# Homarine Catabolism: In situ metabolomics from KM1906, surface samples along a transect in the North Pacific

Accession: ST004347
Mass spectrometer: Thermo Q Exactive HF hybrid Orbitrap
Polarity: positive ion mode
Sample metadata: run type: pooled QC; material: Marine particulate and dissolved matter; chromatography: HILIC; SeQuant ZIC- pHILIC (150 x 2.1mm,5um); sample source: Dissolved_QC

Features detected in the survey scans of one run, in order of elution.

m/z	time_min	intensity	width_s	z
215.176	1.85	3.2e4	20	-
158.097	1.85	2.7e4	14	-
179.118	1.85	2.3e4	7	-
196.134	1.85	2.1e4	7	-
222.092	1.86	8.7e4	16	-
122.097	1.86	8.6e4	15	-
139.076	1.86	7.8e4	16	-
159.113	1.86	7.6e4	6	-
302.185	1.86	7.0e4	10	-
93.070	1.86	5.7e4	28	-
324.167	1.86	5.2e4	9	-
133.084	1.86	4.6e4	11	-
127.076	1.86	4.2e4	30	-
254.175	1.86	4.0e4	8	-
284.175	1.86	3.9e4	10	-
331.215	1.86	3.9e4	11	-
228.232	1.86	3.7e4	26	-
301.178	1.86	3.6e4	5	-
314.181	1.86	3.5e4	5	-
262.202	1.86	3.5e4	14	-
256.145	1.86	3.1e4	7	-
103.076	1.86	3.1e4	13	-
213.113	1.86	2.4e4	5	-
134.097	1.86	2.1e4	7	-
139.112	1.88	7.8e4	19	-
223.154	1.88	6.9e4	11	-
171.138	1.88	6.6e4	6	-
389.258	1.88	3.8e4	7	-
267.181	1.88	3.7e4	8	-
288.113	1.88	3.5e4	23	-
346.236	1.88	3.3e4	6	-
138.055	1.88	2.7e4	15	-
97.992	1.88	2.5e4	11	-
112.051	1.88	2.5e4	25	-
276.182	1.88	2.3e4	9	-
182.118	1.89	6.7e4	33	-
118.123	1.89	3.7e4	30	-
327.202	1.89	3.3e4	6	-
103.087	1.89	3.1e4	14	-
153.128	1.89	3.0e4	11	-
474.894	1.89	3.0e4	12	-
680.481	1.89	2.5e4	9	-
348.249	1.91	7.3e4	11	-
158.060	1.91	5.5e4	8	-
156.081	1.91	5.1e4	9	-
144.081	1.91	4.3e4	13	-
88.096	1.91	2.8e4	19	-
116.071	1.93	7.9e4	9	-
152.107	1.93	6.9e4	14	-
240.066	1.93	5.7e4	8	-
133.086	1.93	5.6e4	6	-
345.232	1.93	4.2e4	6	-
182.060	1.93	3.9e4	10	-
144.928	1.93	3.5e4	22	-
324.217	1.93	3.1e4	31	-
396.917	1.93	2.9e4	11	-
299.163	1.93	2.8e4	8	-
353.936	1.93	2.4e4	18	-
121.029	1.94	7.9e4	7	-
186.149	1.94	6.9e4	27	-
111.117	1.94	6.4e4	7	-
536.167	1.94	2.8e4	15	-
114.105	1.94	2.8e4	7	-
196.155	1.96	8.9e4	6	-
220.097	1.96	6.3e4	8	-
298.157	1.96	5.3e4	12	-
232.191	1.96	3.2e4	8	-
354.099	1.96	2.7e4	18	-
101.108	1.96	2.6e4	8	-
244.264	1.96	2.4e4	8	-
279.134	1.96	2.3e4	6	-
192.102	1.96	2.2e4	6	-
141.113	1.97	7.0e4	6	-
130.065	1.97	6.4e4	9	-
229.155	1.97	4.4e4	10	-
209.139	1.97	4.3e4	6	-
225.110	1.97	4.1e4	13	-
150.085	1.97	3.8e4	13	-
192.160	1.97	3.2e4	6	-
240.085	1.97	2.5e4	8	-
278.082	1.97	2.1e4	6	-
85.065	1.99	5.9e4	8	-
285.148	1.99	3.3e4	7	-
226.054	1.99	2.5e4	6	-
159.031	1.99	2.3e4	9	-
276.066	2.00	8.4e4	15	-
123.097	2.00	3.8e4	6	-
168.066	2.00	3.7e4	8	-
131.086	2.00	1.9e4	4	-
157.076	2.02	6.8e4	6	-
220.155	2.02	5.6e4	11	-
193.134	2.02	3.0e4	29	-
296.171	2.02	2.0e4	7	-
88.051	2.02	1.8e4	8	-
183.056	2.03	7.2e4	9	-
214.180	2.03	2.8e4	15	-
399.110	2.03	1.9e4	7	-
145.076	2.05	5.6e4	15	-
189.114	2.05	4.9e4	54	-
173.129	2.05	3.4e4	15	-
106.066	2.05	3.0e4	41	-
359.209	2.05	2.4e4	6	-
179.118	2.05	2.4e4	7	-
296.141	2.05	2.3e4	5	-
292.212	2.05	2.0e4	6	-
135.081	2.05	1.8e4	6	-
125.082	2.05	1.7e4	6	-
84.081	2.06	3.2e4	73	-
312.041	2.06	3.1e4	15	-
140.144	2.06	2.5e4	18	-
68.050	2.06	2.5e4	61	-
75.094	2.06	2.2e4	6	-
195.082	2.06	2.1e4	4	-
127.039	2.08	8.3e4	6	-
141.102	2.08	4.3e4	18	-
246.207	2.08	3.3e4	10	-
84.058	2.08	3.2e4	10	-
191.092	2.08	2.5e4	4	-
69.046	2.08	2.5e4	6	-
71.069	2.08	2.1e4	9	-
453.344	2.09	3.4e4	14	-
155.070	2.09	3.4e4	9	-
301.098	2.09	2.6e4	6	-
475.298	2.09	1.9e4	8	-
211.144	2.11	9.0e4	9	-
115.089	2.11	7.6e4	6	-
466.982	2.11	6.2e4	7	-
182.139	2.11	5.9e4	6	-
384.359	2.11	4.3e4	19	-
177.112	2.11	4.0e4	9	-
344.207	2.11	4.0e4	10	-
274.213	2.11	3.9e4	6	-
158.072	2.11	3.1e4	6	-
157.097	2.11	2.7e4	10	-
181.134	2.11	2.1e4	7	-
219.048	2.11	2.1e4	8	-
513.135	2.13	8.5e4	6	1
140.107	2.13	8.4e4	33	-
143.118	2.13	7.8e4	7	-
240.181	2.13	6.8e4	6	-
343.296	2.13	5.3e4	27	-
312.230	2.13	5.2e4	15	-
708.513	2.13	4.6e4	42	-
160.133	2.13	4.3e4	26	-
278.196	2.13	3.9e4	4	-
257.153	2.13	3.7e4	24	-
309.088	2.13	2.6e4	7	-
224.128	2.13	2.0e4	6	-
680.481	2.13	2.0e4	7	-
428.276	2.13	1.9e4	4	-
134.060	2.14	8.6e4	6	-
490.058	2.14	8.2e4	7	-
435.090	2.14	6.2e4	4	-
264.115	2.14	4.6e4	4	-
452.116	2.14	4.5e4	4	-
440.045	2.14	4.0e4	4	-
445.001	2.14	3.9e4	4	-
276.217	2.14	2.6e4	12	-
237.987	2.14	2.2e4	4	-
134.091	2.16	8.2e4	6	-
197.097	2.16	5.4e4	5	-
181.076	2.16	4.9e4	11	-
122.060	2.16	3.9e4	15	-
125.079	2.16	3.4e4	4	-
150.027	2.16	3.1e4	7	-
358.234	2.16	2.4e4	5	-
313.177	2.16	2.3e4	11	-
113.079	2.17	4.9e4	7	-
195.065	2.17	4.7e4	5	-
129.103	2.17	4.3e4	28	-
162.055	2.17	3.0e4	4	-
215.139	2.17	2.2e4	15	-
275.233	2.19	7.0e4	5	-
226.084	2.19	4.2e4	5	-
127.112	2.19	2.7e4	6	-
184.181	2.20	8.8e4	320	-
236.038	2.20	4.0e4	5	-
234.170	2.22	8.2e4	6	-
246.170	2.22	7.1e4	7	-
269.959	2.22	6.2e4	4	-
173.117	2.22	6.0e4	5	-
195.113	2.22	4.6e4	14	-
223.109	2.22	4.5e4	6	-
360.249	2.22	4.2e4	5	-
136.040	2.22	4.0e4	15	-
316.165	2.22	3.4e4	13	-
286.213	2.22	3.1e4	34	-
140.082	2.22	3.0e4	18	-
109.077	2.22	3.0e4	53	-
304.176	2.22	2.4e4	9	-
142.086	2.23	8.9e4	17	-
265.061	2.23	7.8e4	6	-
216.102	2.23	7.5e4	4	-
264.181	2.23	7.3e4	7	-
248.071	2.23	7.3e4	5	-
206.045	2.23	6.9e4	6	-
197.129	2.23	6.7e4	6	-
212.128	2.23	6.5e4	5	-
192.102	2.23	6.2e4	6	-
137.096	2.23	6.2e4	6	-
139.087	2.23	6.1e4	14	-
127.087	2.23	5.9e4	7	-
187.087	2.23	5.8e4	6	-
255.076	2.23	5.8e4	9	-
196.097	2.23	5.6e4	6	-
211.108	2.23	5.4e4	6	-
159.102	2.23	5.4e4	4	-
254.046	2.23	5.4e4	6	-
225.135	2.23	5.1e4	5	-
218.139	2.23	5.1e4	9	-
169.098	2.23	5.0e4	6	-
210.113	2.23	4.7e4	6	-
237.066	2.23	4.3e4	6	-
155.082	2.23	4.2e4	6	-
199.097	2.23	4.1e4	9	-
183.113	2.23	4.1e4	14	-
140.071	2.23	4.0e4	9	-
181.097	2.23	4.0e4	12	-
240.078	2.23	3.9e4	7	-
277.061	2.23	3.9e4	14	-
240.123	2.23	3.6e4	10	-
227.563	2.23	3.4e4	38	-
185.071	2.23	3.4e4	6	-
244.264	2.23	3.2e4	17	-
185.129	2.23	3.1e4	17	-
176.071	2.23	2.6e4	6	-
248.164	2.25	9.0e4	4	-
172.039	2.25	9.0e4	4	-
178.086	2.25	8.9e4	5	-
204.066	2.25	8.5e4	5	-
202.144	2.25	8.2e4	6	-
208.097	2.25	8.1e4	5	-
199.050	2.25	7.5e4	21	-
217.061	2.25	7.5e4	4	-
267.077	2.25	7.1e4	6	-
230.970	2.25	6.9e4	6	-
249.066	2.25	6.8e4	16	-
256.166	2.25	6.7e4	5	-
164.071	2.25	6.6e4	8	-
167.082	2.25	6.0e4	5	-
170.060	2.25	5.8e4	6	-
184.097	2.25	5.7e4	12	-
222.113	2.25	5.6e4	12	-
157.086	2.25	5.5e4	6	-
271.997	2.25	5.5e4	6	-
169.076	2.25	5.5e4	5	-
158.081	2.25	5.3e4	34	-
82.066	2.25	5.3e4	14	-
201.112	2.25	5.1e4	5	-
230.045	2.25	4.8e4	6	-
263.082	2.25	4.8e4	5	-
128.050	2.25	4.7e4	6	-
186.055	2.25	4.7e4	24	-
191.084	2.25	4.5e4	7	-
213.124	2.25	4.5e4	6	-
203.082	2.25	4.4e4	5	-
170.154	2.25	4.4e4	7	-
315.158	2.25	4.4e4	7	-
216.123	2.25	4.3e4	10	-
178.050	2.25	4.3e4	4	-
128.071	2.25	4.2e4	34	-
228.123	2.25	4.2e4	10	-
187.097	2.25	4.2e4	5	-
228.160	2.25	4.2e4	7	-
209.129	2.25	4.1e4	11	-
147.081	2.25	4.0e4	10	-
243.077	2.25	3.6e4	5	-
270.963	2.25	3.5e4	5	-
83.050	2.25	3.2e4	6	-
315.301	2.26	6.7e4	14	-
149.071	2.26	5.4e4	6	-
173.129	2.26	4.4e4	10	-
105.045	2.28	3.9e4	20	-
194.045	2.29	3.8e4	5	-
252.145	2.29	3.5e4	5	-
680.482	2.29	2.2e4	10	-
139.018	2.31	6.5e4	36	-
280.176	2.31	4.6e4	9	-
97.992	2.31	3.8e4	30	-
138.085	2.31	2.5e4	10	-
162.985	2.31	2.3e4	17	-
156.991	2.31	2.3e4	21	-
148.039	2.31	2.1e4	32	-
184.108	2.31	2.1e4	7	-
286.118	2.33	7.3e4	237	-
212.033	2.33	3.7e4	33	-
226.211	2.33	1.9e4	6	-
340.349	2.33	1.5e4	4	-
356.881	2.33	1.5e4	10	-
328.165	2.34	3.4e4	11	-
148.035	2.34	2.2e4	23	-
86.085	2.34	1.7e4	21	-
339.088	2.36	2.1e4	6	-
202.217	2.36	1.5e4	4	-
144.928	2.37	5.3e4	33	-
166.144	2.37	1.7e4	14	-
88.096	2.39	2.4e4	35	-
709.515	2.39	1.8e4	8	-
329.280	2.40	4.4e4	52	-
168.946	2.40	3.8e4	29	-
126.075	2.40	3.6e4	15	-
251.223	2.40	2.1e4	21	-
188.027	2.40	2.0e4	8	-
263.042	2.40	1.9e4	20	-
183.030	2.40	1.9e4	12	-
150.027	2.42	2.2e4	71	-
240.919	2.42	2.2e4	28	-
136.103	2.42	2.0e4	6	-
208.155	2.42	1.9e4	19	-
223.957	2.42	1.9e4	13	-
208.170	2.42	1.6e4	7	-
112.062	2.43	8.3e4	19	-
96.056	2.43	4.2e4	10	-
278.903	2.43	4.0e4	30	-
124.040	2.43	3.7e4	18	-
117.103	2.43	2.3e4	28	-
357.099	2.43	2.0e4	31	-
176.071	2.43	1.9e4	7	-
319.055	2.43	1.8e4	8	-
94.029	2.45	2.9e4	24	-
85.052	2.45	2.0e4	19	-
104.108	2.45	2.0e4	34	-
382.130	2.45	1.7e4	31	-
338.057	2.45	1.6e4	8	-
72.045	2.46	3.0e4	22	-
60.058	2.46	2.3e4	73	-
176.062	2.46	2.0e4	28	-
160.133	2.46	1.8e4	21	-
160.153	2.46	1.5e4	10	-
218.937	2.48	3.1e4	22	-
144.081	2.48	2.9e4	21	-
157.170	2.48	2.0e4	118	-
105.954	2.50	3.3e4	11	-
411.990	2.50	2.4e4	11	-
219.048	2.50	2.3e4	44	-
77.039	2.50	2.2e4	39	-
126.128	2.50	2.0e4	23	-
121.967	2.50	1.9e4	6	-
128.144	2.50	1.7e4	12	-
182.082	2.50	1.6e4	8	-
65.027	2.50	1.5e4	7	-
130.967	2.51	4.8e4	11	-
198.066	2.51	3.1e4	47	-
357.968	2.51	3.1e4	10	-
113.071	2.51	2.5e4	22	-
132.965	2.51	2.4e4	8	-
178.123	2.51	2.3e4	32	-
384.979	2.51	2.3e4	19	-
123.027	2.51	2.2e4	23	-
300.885	2.51	1.9e4	30	-
215.054	2.51	1.8e4	17	-
150.092	2.51	1.7e4	9	-
475.298	2.51	1.7e4	6	-
142.004	2.51	1.5e4	9	-
166.975	2.51	1.5e4	8	-
103.956	2.53	6.1e4	10	-
237.911	2.53	6.0e4	8	-
398.995	2.53	4.5e4	14	-
256.059	2.53	2.5e4	81	-
226.211	2.53	2.3e4	18	-
438.380	2.53	1.9e4	21	-
117.066	2.53	1.7e4	8	-
204.066	2.54	2.2e4	16	-
159.031	2.54	2.1e4	56	-
134.090	2.54	2.0e4	34	-
136.102	2.54	1.9e4	17	-
356.280	2.54	1.8e4	15	-
228.123	2.54	1.6e4	8	-
179.064	2.54	1.5e4	15	-
151.012	2.56	5.1e4	15	-
135.056	2.56	3.8e4	19	-
191.128	2.56	2.8e4	91	-
400.993	2.56	2.4e4	15	-
140.959	2.59	2.1e4	21	-
340.349	2.59	1.9e4	16	-
113.060	2.59	1.9e4	18	-
139.087	2.59	1.8e4	11	-
239.129	2.59	1.7e4	18	-
165.066	2.59	1.7e4	8	-
165.139	2.59	1.6e4	12	-
243.207	2.59	1.5e4	11	-
360.248	2.61	5.3e4	52	-
131.163	2.61	2.4e4	22	-
358.236	2.61	2.3e4	40	-
339.088	2.61	2.2e4	12	-
184.061	2.61	2.0e4	29	-
193.002	2.61	1.5e4	11	-
162.033	2.62	4.4e4	13	-
84.056	2.62	4.3e4	21	-
163.039	2.62	4.2e4	13	-
114.105	2.62	2.6e4	72	-
244.002	2.62	2.4e4	14	-
215.045	2.62	2.3e4	42	-
360.181	2.62	2.1e4	35	-
334.311	2.62	1.7e4	6	-
234.134	2.62	1.5e4	5	-
192.096	2.64	5.3e4	44	-
208.181	2.64	2.4e4	73	-
109.065	2.64	1.8e4	29	-
143.107	2.64	1.7e4	7	-
